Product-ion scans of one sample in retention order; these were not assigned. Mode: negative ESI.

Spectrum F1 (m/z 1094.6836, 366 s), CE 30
- 1094.665; 1.00

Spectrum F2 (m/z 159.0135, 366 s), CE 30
- 59.016; 1.00

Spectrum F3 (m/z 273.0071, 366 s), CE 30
- 82.977; 0.07
- 150.014; 0.03
- 167.044; 0.14
- 188.938; 1.00

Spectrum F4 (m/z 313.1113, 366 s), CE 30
- 122.953; 0.13
- 127.049; 0.12
- 145.060; 0.52
- 150.018; 0.04
- 162.960; 0.64
- 167.043; 0.60
- 188.936; 1.00
- 207.035; 0.26
- 228.921; 0.47
- 272.908; 0.32

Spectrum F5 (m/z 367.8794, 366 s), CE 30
- 60.994; 0.13
- 188.939; 1.00
- 203.021; 0.12
- 294.902; 0.44
- 294.923; 0.59

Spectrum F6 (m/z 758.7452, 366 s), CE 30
- 718.779; 1.00
- 758.750; 0.51

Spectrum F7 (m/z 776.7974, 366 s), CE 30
- 612.801; 1.00

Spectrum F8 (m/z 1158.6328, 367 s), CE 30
- 1052.697; 0.54
- 1052.752; 0.24
- 1158.631; 1.00

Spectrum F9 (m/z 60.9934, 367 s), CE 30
- 42.000; 0.09
- 60.993; 1.00

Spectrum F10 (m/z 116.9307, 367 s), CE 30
- 99.927; 1.00

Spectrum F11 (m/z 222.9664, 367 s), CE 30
- 59.014; 1.00

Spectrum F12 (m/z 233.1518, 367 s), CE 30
- 136.936; 1.00
- 154.942; 0.27
- 154.952; 0.69
- 196.897; 0.12
- 214.911; 0.63
- 233.155; 0.91

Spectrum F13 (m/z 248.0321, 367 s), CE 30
- 59.014; 1.00
- 59.019; 0.53
- 60.023; 0.11
- 107.060; 0.14
- 151.052; 0.17

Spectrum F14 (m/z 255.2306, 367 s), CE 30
- 255.231; 1.00

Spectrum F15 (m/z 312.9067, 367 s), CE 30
- 145.055; 0.09
- 162.957; 0.13
- 167.043; 1.00
- 188.937; 0.75
- 189.024; 0.09
- 207.032; 0.08
- 228.922; 0.10
- 255.970; 0.13
- 272.911; 0.28
- 273.009; 0.19

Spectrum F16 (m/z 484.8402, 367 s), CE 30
- 400.865; 1.00
- 402.865; 0.08
- 440.837; 0.16
- 440.862; 0.10
- 467.904; 0.06
- 484.840; 0.06

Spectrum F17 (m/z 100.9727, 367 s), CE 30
- 41.999; 0.10
- 60.994; 1.00

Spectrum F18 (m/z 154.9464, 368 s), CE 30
- 59.014; 1.00
- 76.972; 0.03

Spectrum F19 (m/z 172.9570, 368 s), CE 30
- 76.972; 0.09
- 136.937; 1.00
- 154.946; 0.14

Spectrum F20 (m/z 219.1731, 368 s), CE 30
- 59.016; 0.04
- 219.175; 1.00

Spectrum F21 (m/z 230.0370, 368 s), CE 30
- 61.989; 1.00
- 82.976; 0.11
- 109.040; 0.06
- 123.970; 0.09
- 145.061; 0.07
- 150.020; 0.15
- 151.019; 0.15
- 168.043; 0.18

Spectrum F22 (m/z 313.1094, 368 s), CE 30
- 127.052; 0.31
- 145.063; 0.52
- 162.961; 0.16
- 166.952; 0.08
- 167.042; 0.51
- 188.937; 1.00
- 206.950; 0.09
- 207.031; 0.18
- 228.927; 0.10
- 272.909; 0.22

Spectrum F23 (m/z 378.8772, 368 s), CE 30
- 150.024; 0.25
- 167.054; 0.11
- 188.943; 0.66
- 228.920; 0.69
- 255.980; 0.57
- 272.908; 0.76
- 273.016; 0.17
- 294.899; 1.00
- 334.887; 0.57
- 334.907; 0.23

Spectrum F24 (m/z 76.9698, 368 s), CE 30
- 59.968; 1.00
- 76.972; 0.62

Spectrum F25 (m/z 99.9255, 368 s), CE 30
- 60.017; 1.00

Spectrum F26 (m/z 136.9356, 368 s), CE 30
- 66.008; 0.37
- 76.972; 1.00
- 136.936; 0.53

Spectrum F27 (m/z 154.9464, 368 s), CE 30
- 59.014; 1.00
- 76.970; 0.04
- 136.938; 0.07

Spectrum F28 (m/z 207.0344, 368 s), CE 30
- 41.998; 0.12
- 59.018; 0.22
- 100.970; 0.13
- 122.955; 0.38
- 127.051; 0.21
- 149.037; 0.38
- 150.018; 1.00
- 166.951; 0.41
- 167.043; 0.41
- 188.940; 0.26

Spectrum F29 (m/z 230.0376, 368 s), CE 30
- 56.996; 0.05
- 61.990; 1.00
- 127.048; 0.12
- 145.061; 0.06
- 151.020; 0.14
- 168.048; 0.04
- 189.938; 0.03

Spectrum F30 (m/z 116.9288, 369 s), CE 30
- 59.016; 0.21
- 99.925; 1.00

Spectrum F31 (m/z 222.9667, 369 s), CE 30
- 59.014; 1.00
- 100.976; 0.04
- 182.924; 0.05

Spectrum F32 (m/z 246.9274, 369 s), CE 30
- 59.014; 1.00
- 166.945; 0.27
- 206.925; 0.08

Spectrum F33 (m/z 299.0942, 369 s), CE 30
- 59.017; 0.71
- 127.050; 0.49
- 131.045; 0.62
- 145.059; 0.13
- 156.972; 0.54
- 173.013; 1.00
- 217.008; 0.16

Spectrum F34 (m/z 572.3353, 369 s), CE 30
- 572.247; 0.05
- 572.337; 1.00

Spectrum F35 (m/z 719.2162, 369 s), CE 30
- 89.029; 0.01
- 131.032; 0.01
- 149.046; 0.01
- 455.129; 0.03
- 543.145; 0.01
- 569.149; 0.01
- 569.176; 0.10
- 719.215; 1.00

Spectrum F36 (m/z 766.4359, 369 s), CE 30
- 719.203; 0.30
- 766.436; 1.00

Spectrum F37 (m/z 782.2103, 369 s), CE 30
- 61.989; 0.06
- 719.207; 0.05
- 782.213; 1.00

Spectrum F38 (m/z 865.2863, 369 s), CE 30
- 719.216; 1.00
- 865.291; 0.05

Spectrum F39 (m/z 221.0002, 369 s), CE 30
- 59.015; 1.00

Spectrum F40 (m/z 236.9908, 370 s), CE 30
- 61.993; 0.11
- 116.926; 0.30
- 158.958; 1.00

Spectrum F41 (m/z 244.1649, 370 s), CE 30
- 145.091; 1.00

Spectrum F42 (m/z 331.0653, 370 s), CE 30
- 59.015; 0.39
- 145.062; 0.19
- 166.938; 0.30
- 167.041; 0.60
- 204.968; 1.00

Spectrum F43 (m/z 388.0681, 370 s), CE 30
- 195.068; 1.00

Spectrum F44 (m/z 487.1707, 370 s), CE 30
- 145.064; 1.00

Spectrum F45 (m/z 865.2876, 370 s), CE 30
- 719.225; 1.00

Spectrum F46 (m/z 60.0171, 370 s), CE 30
- 42.000; 0.19
- 60.018; 1.00

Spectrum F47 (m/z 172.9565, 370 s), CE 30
- 76.971; 0.05
- 136.937; 1.00
- 154.946; 0.50

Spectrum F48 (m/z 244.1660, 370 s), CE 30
- 61.990; 1.00

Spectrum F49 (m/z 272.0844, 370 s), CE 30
- 104.037; 0.56
- 145.063; 0.44
- 189.942; 1.00

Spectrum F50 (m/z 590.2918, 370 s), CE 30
- 526.221; 0.13
- 560.266; 0.21
- 560.296; 0.24
- 572.273; 0.12
- 590.292; 1.00

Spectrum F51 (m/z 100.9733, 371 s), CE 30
- 56.996; 0.97
- 60.993; 1.00
- 60.999; 1.00

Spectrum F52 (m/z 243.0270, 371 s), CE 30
- 59.015; 1.00
- 127.052; 0.33

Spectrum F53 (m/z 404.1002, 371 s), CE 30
- 61.989; 1.00

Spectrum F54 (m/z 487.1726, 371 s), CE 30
- 145.060; 1.00
- 161.046; 0.24
- 221.058; 0.06

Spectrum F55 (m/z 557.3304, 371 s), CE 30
- 522.287; 0.45
- 522.300; 1.00
- 539.326; 0.55
- 557.334; 0.70

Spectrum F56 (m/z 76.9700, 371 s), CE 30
- 59.967; 1.00
- 76.969; 0.33

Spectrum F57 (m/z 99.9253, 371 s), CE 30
- 60.019; 1.00

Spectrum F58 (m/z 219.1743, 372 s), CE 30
- 59.014; 0.43
- 219.173; 1.00

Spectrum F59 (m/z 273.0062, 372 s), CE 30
- 59.015; 0.09
- 116.931; 0.25
- 149.031; 0.09
- 166.947; 0.20
- 167.030; 0.35
- 167.050; 0.10
- 188.939; 1.00

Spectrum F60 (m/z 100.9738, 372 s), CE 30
- 60.993; 1.00

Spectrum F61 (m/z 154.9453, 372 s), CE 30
- 59.014; 1.00
- 76.970; 0.03
- 136.938; 0.07

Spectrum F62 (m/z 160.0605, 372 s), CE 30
- 59.014; 1.00

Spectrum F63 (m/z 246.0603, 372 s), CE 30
- 74.028; 1.00

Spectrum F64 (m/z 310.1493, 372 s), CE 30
- 59.015; 0.47
- 72.990; 0.06
- 142.008; 0.09
- 147.038; 0.14
- 236.113; 1.00

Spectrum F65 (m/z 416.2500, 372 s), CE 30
- 59.014; 0.26
- 213.039; 1.00
- 386.227; 0.45

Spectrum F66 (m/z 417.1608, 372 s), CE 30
- 116.035; 0.35
- 145.060; 0.26
- 167.047; 0.42
- 294.889; 0.38
- 298.120; 0.57
- 334.912; 1.00
- 398.885; 0.65

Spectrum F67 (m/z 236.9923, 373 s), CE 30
- 59.013; 0.68
- 61.989; 0.14
- 116.928; 0.95
- 158.961; 1.00

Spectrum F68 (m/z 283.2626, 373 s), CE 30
- 59.014; 0.84
- 145.062; 0.47
- 183.015; 0.53
- 201.019; 1.00

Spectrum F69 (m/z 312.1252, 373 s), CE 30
- 60.993; 0.41
- 72.993; 1.00
- 88.073; 0.22
- 91.040; 0.04
- 147.029; 0.56
- 191.053; 0.25

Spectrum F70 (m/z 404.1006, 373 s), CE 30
- 61.989; 1.00
- 258.135; 0.09

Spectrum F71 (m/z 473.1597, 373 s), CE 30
- 89.028; 0.12
- 131.045; 1.00

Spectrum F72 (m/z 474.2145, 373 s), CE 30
- 131.045; 1.00
- 141.018; 0.65

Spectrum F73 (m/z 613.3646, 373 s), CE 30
- 613.316; 1.00
- 613.349; 1.00
- 613.375; 1.00

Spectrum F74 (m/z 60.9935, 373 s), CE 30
- 60.994; 1.00
- 61.001; 0.30

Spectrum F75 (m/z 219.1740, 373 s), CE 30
- 59.014; 1.00
- 219.178; 0.75

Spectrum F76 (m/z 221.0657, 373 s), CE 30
- 59.016; 1.00

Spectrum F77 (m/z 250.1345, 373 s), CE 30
- 249.978; 1.00
- 250.141; 0.31

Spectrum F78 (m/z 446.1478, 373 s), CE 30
- 97.029; 0.49
- 101.022; 1.00

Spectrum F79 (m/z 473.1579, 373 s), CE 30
- 101.025; 0.12
- 113.034; 0.21
- 131.045; 1.00
- 143.034; 0.16
- 161.048; 0.14

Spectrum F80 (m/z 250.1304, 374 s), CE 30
- 61.986; 0.26
- 109.038; 0.35
- 145.060; 1.00

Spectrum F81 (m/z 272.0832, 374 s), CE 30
- 74.027; 0.36
- 104.034; 0.42
- 127.052; 0.23
- 145.061; 1.00

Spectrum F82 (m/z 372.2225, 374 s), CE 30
- 145.101; 0.21
- 372.222; 1.00

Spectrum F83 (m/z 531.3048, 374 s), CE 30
- 457.266; 1.00
- 487.286; 0.26
- 487.300; 0.77
- 501.316; 0.79

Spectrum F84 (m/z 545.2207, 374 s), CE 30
- 203.102; 1.00
- 463.055; 0.23
- 482.217; 0.12

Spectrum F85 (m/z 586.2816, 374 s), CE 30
- 244.164; 1.00
- 586.284; 0.30

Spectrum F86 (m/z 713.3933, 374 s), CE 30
- 678.351; 0.24
- 695.364; 0.16
- 695.380; 0.31
- 713.400; 1.00

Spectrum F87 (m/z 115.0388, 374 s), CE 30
- 97.932; 1.00

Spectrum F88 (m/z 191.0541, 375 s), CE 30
- 71.014; 1.00

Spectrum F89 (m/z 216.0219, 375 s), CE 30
- 61.989; 1.00
- 113.038; 0.37
- 114.019; 0.49

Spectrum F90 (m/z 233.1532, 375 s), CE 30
- 76.971; 0.13
- 136.937; 0.51
- 154.945; 1.00
- 214.916; 0.11

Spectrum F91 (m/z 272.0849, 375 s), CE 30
- 74.028; 0.57
- 104.032; 0.15
- 104.041; 0.45
- 127.050; 1.00

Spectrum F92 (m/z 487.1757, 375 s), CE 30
- 127.053; 0.06
- 145.062; 1.00
- 161.046; 0.08
- 179.062; 0.03
- 221.068; 0.06
- 263.075; 0.04

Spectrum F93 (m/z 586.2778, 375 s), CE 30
- 145.063; 0.18
- 244.164; 1.00
- 542.334; 0.26

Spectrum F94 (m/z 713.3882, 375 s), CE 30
- 695.386; 1.00

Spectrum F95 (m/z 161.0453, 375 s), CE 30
- 59.015; 1.00

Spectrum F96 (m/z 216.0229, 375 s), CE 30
- 61.988; 1.00

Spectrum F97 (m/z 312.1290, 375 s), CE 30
- 60.994; 0.35
- 72.994; 0.65
- 100.077; 0.04
- 147.030; 1.00

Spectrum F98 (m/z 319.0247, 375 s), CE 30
- 109.037; 0.14
- 127.052; 0.60
- 128.034; 0.10
- 145.062; 1.00

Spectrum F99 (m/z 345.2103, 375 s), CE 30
- 59.013; 0.38
- 257.196; 1.00
- 271.215; 0.21
- 315.195; 0.66

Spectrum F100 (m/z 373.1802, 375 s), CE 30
- 59.012; 0.45
- 131.084; 0.42
- 201.132; 0.63
- 243.129; 0.92
- 273.004; 0.61
- 288.883; 0.62
- 328.859; 0.27
- 329.157; 1.00

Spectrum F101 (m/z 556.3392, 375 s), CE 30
- 556.301; 0.33
- 556.331; 1.00
- 556.355; 0.75

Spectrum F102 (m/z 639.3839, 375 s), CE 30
- 639.312; 0.07
- 639.372; 1.00

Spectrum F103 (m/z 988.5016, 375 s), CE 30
- 145.061; 0.04
- 988.508; 1.00

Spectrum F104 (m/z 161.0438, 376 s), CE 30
- 59.012; 1.00

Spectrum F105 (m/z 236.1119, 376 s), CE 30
- 61.989; 1.00

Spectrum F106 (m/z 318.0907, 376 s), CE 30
- 78.960; 0.63
- 122.985; 0.04
- 125.003; 0.51
- 150.978; 0.23
- 152.993; 0.28
- 171.006; 1.00
- 181.025; 0.05
- 197.007; 0.16
- 197.027; 0.16

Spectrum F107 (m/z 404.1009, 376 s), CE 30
- 61.989; 1.00

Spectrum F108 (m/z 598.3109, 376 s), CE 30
- 258.148; 0.18
- 568.315; 1.00
- 580.307; 0.09

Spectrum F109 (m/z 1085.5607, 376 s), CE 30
- 1085.549; 0.93
- 1085.583; 1.00

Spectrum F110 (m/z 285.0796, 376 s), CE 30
- 131.047; 1.00

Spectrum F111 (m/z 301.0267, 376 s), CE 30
- 59.019; 1.00
- 151.003; 0.60
- 241.214; 0.25

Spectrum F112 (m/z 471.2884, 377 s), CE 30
- 145.061; 0.52
- 145.069; 0.35
- 385.195; 0.76
- 429.173; 1.00

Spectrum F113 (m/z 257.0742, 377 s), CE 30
- 78.957; 1.00

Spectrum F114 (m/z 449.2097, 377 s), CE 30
- 284.140; 1.00

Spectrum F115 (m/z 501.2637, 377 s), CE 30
- 457.277; 1.00
- 471.232; 0.81
- 471.247; 0.61

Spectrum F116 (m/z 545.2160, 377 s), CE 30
- 203.095; 1.00
- 203.109; 1.00

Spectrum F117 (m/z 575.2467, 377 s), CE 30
- 141.016; 0.03
- 315.116; 0.09
- 384.182; 0.54
- 557.229; 0.30
- 573.428; 0.30
- 575.243; 1.00

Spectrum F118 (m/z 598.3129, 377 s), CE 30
- 411.255; 0.02
- 568.318; 0.06
- 580.239; 0.02
- 580.300; 0.06
- 598.313; 1.00

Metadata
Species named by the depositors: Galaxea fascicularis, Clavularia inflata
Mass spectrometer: ABI Sciex 6600 TripleTOF
Method: HILIC, negative mode
Time: 72 h
Material: whole coral holobiont
Treatment: heat stress (33 °C)
This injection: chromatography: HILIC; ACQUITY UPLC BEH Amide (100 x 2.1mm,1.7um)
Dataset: Lineage-Specific Thermal Tolerance Mechanisms in Stony and Soft Corals: Insights from Photophysiology and Metabolomics
Accession: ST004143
